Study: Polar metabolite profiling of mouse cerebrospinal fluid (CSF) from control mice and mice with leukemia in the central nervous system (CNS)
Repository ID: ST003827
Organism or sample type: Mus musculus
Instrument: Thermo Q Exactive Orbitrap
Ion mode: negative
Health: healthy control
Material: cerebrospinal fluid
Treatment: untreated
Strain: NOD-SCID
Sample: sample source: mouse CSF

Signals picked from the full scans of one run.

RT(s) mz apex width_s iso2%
320 394.931 1.1e7 96 -
320 153.992 9.5e6 14 -
320 261.996 6.6e6 41 -
323 259.984 3.3e8 109 -
323 308.981 6.8e7 111 -
323 138.020 2.9e7 44 -
323 147.030 1.8e7 16 -
323 198.990 1.5e7 108 -
323 398.956 8.1e6 75 -
323 275.972 6.8e6 14 -
325 155.000 4.1e7 113 -
325 185.969 7.1e6 108 -
327 201.992 5.8e6 101 -
328 199.983 9.1e6 108 -
328 274.980 8.8e6 52 -
328 129.019 7.2e6 21 -
328 154.996 5.8e6 6 -
330 394.993 2.8e7 111 -
330 277.996 1.1e7 65 -
331 138.986 3.7e8 44 -
331 397.964 5.7e7 119 -
331 110.991 4.8e7 16 -
331 394.939 3.2e7 118 -
331 155.993 2.9e7 114 -
331 205.987 1.4e7 106 -
331 123.999 1.2e7 101 -
331 153.992 1.1e7 13 -
331 395.175 6.8e6 14 -
336 396.960 3.4e8 119 -
336 276.988 3.8e7 94 -
336 139.989 2.7e7 19 -
337 321.985 1.1e7 95 -
338 794.939 1.9e7 86 -
338 153.993 9.3e6 10 -
339 394.966 4.2e9 124 -
339 790.942 8.1e8 89 23
339 87.885 3.2e7 16 -
339 87.883 1.9e7 89 -
339 309.985 1.0e7 89 -
339 87.996 9.6e6 44 -
